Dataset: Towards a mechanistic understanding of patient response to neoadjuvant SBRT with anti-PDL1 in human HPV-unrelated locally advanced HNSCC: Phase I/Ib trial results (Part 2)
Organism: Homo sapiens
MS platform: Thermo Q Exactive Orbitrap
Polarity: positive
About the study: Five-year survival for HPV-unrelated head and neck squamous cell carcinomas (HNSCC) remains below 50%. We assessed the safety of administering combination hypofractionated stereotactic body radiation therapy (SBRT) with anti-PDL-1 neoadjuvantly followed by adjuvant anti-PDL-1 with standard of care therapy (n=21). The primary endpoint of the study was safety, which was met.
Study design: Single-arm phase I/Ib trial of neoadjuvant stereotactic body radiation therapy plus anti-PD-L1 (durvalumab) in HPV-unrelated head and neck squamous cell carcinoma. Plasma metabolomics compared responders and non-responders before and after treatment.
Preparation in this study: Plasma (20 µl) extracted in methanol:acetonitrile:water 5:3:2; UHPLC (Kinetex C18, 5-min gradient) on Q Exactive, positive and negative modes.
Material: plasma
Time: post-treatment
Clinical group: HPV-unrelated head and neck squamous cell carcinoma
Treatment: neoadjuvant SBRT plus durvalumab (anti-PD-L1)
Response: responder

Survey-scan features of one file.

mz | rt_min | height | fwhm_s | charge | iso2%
112.520 | 0.03 | 1.5e5 | 4 | - | -
124.039 | 0.03 | 2.6e4 | 5 | - | -
91.507 | 0.04 | 3.6e4 | 7 | - | -
122.547 | 0.05 | 7.7e4 | 3 | - | -
99.092 | 0.06 | 2.4e4 | 3 | - | -
99.014 | 0.06 | 7.9e4 | 5 | - | -
170.961 | 0.06 | 3.7e4 | 7 | - | -
176.958 | 0.06 | 3.5e4 | 2 | - | -
181.993 | 0.06 | 3.3e4 | 5 | - | -
123.117 | 0.06 | 2.6e4 | 3 | - | -
237.020 | 0.06 | 2.5e4 | 3 | - | -
99.969 | 0.07 | 3.1e4 | 16 | - | -
151.937 | 0.07 | 3.0e4 | 10 | - | -
157.122 | 0.07 | 3.0e4 | 6 | - | -
86.084 | 0.07 | 2.6e4 | 3 | - | -
195.962 | 0.07 | 3.8e4 | 14 | - | -
96.961 | 0.07 | 3.2e4 | 6 | - | -
161.129 | 0.07 | 2.6e4 | 3 | - | -
275.900 | 0.10 | 3.0e4 | 4 | - | -
288.866 | 0.10 | 2.7e4 | 2 | - | -
132.531 | 0.10 | 3.6e5 | 6 | - | -
132.035 | 0.10 | 7.2e4 | 10 | - | -
155.933 | 0.10 | 3.4e4 | 4 | - | -
176.958 | 0.10 | 3.3e4 | 2 | - | -
315.079 | 0.10 | 3.1e4 | 2 | - | -
307.914 | 0.10 | 3.0e4 | 4 | - | -
116.082 | 0.10 | 2.4e4 | 3 | - | -
118.527 | 0.11 | 3.9e4 | 30 | - | -
69.994 | 0.11 | 3.4e4 | 7 | - | -
321.905 | 0.11 | 3.2e4 | 4 | - | -
102.066 | 0.11 | 3.0e4 | 12 | - | -
94.065 | 0.11 | 2.5e4 | 2 | - | -
183.029 | 0.12 | 3.3e4 | 5 | - | -
153.033 | 0.12 | 3.1e4 | 3 | - | -
180.950 | 0.12 | 2.8e4 | 3 | - | -
171.138 | 0.13 | 3.3e4 | 8 | - | -
243.070 | 0.13 | 3.1e4 | 7 | - | -
99.014 | 0.13 | 7.6e4 | 4 | - | -
187.008 | 0.13 | 2.8e4 | 8 | - | -
179.093 | 0.14 | 4.1e4 | 11 | - | -
237.020 | 0.15 | 3.0e4 | 2 | - | -
173.117 | 0.15 | 2.7e4 | 2 | - | -
304.921 | 0.15 | 3.1e4 | 6 | - | -
316.927 | 0.15 | 3.0e4 | 5 | - | -
97.065 | 0.15 | 2.8e4 | 6 | - | -
155.003 | 0.16 | 4.3e4 | 27 | - | -
137.923 | 0.16 | 2.8e4 | 12 | - | -
183.138 | 0.16 | 2.8e4 | 6 | - | -
315.079 | 0.16 | 2.8e4 | 10 | - | -
98.955 | 0.16 | 2.6e4 | 5 | - | -
110.009 | 0.16 | 2.5e4 | 4 | - | -
135.927 | 0.16 | 3.1e4 | 12 | - | -
137.079 | 0.16 | 3.0e4 | 8 | - | -
166.004 | 0.16 | 2.9e4 | 5 | - | -
210.061 | 0.16 | 2.9e4 | 7 | - | -
314.854 | 0.16 | 2.7e4 | 6 | - | -
126.055 | 0.16 | 2.7e4 | 8 | - | -
143.107 | 0.17 | 3.6e4 | 9 | - | -
126.091 | 0.17 | 3.1e4 | 5 | - | -
213.185 | 0.17 | 2.9e4 | 3 | - | -
73.065 | 0.17 | 2.7e4 | 6 | - | -
243.070 | 0.18 | 3.1e4 | 2 | - | -
225.075 | 0.18 | 2.6e4 | 7 | - | -
85.078 | 0.18 | 2.4e4 | 3 | - | -
308.898 | 0.19 | 2.9e4 | 4 | - | -
132.048 | 0.19 | 3.6e4 | 2 | - | -
138.055 | 0.19 | 2.7e4 | 5 | - | -
112.520 | 0.20 | 1.7e5 | 9 | - | -
96.961 | 0.20 | 3.4e4 | 7 | - | -
123.080 | 0.20 | 3.1e4 | 16 | - | -
133.530 | 0.20 | 3.0e4 | 2 | - | -
157.122 | 0.20 | 2.7e4 | 6 | - | -
209.153 | 0.20 | 2.7e4 | 3 | - | -
88.004 | 0.20 | 3.1e4 | 5 | - | -
91.507 | 0.21 | 3.2e4 | 2 | - | -
123.117 | 0.21 | 2.7e4 | 4 | - | -
97.065 | 0.21 | 2.7e4 | 2 | - | -
215.024 | 0.21 | 2.6e4 | 2 | - | -
320.887 | 0.22 | 3.0e4 | 13 | - | -
79.996 | 0.22 | 2.9e4 | 6 | - | -
128.971 | 0.22 | 2.5e4 | 3 | - | -
321.905 | 0.23 | 3.1e4 | 9 | - | -
126.091 | 0.23 | 2.5e4 | 2 | - | -
210.061 | 0.25 | 3.1e4 | 4 | - | -
489.958 | 0.25 | 3.0e4 | 4 | - | -
185.154 | 0.25 | 2.8e4 | 11 | - | -
213.185 | 0.25 | 2.6e4 | 3 | - | -
99.014 | 0.25 | 7.1e4 | 4 | - | -
187.981 | 0.26 | 3.8e4 | 22 | - | -
112.076 | 0.26 | 3.0e4 | 12 | - | -
87.004 | 0.26 | 3.0e4 | 14 | - | -
166.999 | 0.26 | 2.6e4 | 6 | - | -
296.863 | 0.26 | 3.5e4 | 19 | - | -
307.914 | 0.27 | 4.1e4 | 9 | - | -
189.980 | 0.27 | 2.6e4 | 2 | - | -
173.117 | 0.28 | 3.4e4 | 9 | - | -
124.039 | 0.28 | 3.0e4 | 5 | - | -
143.107 | 0.28 | 2.9e4 | 9 | - | -
142.961 | 0.28 | 2.9e4 | 5 | - | -
363.035 | 0.28 | 2.9e4 | 7 | - | -
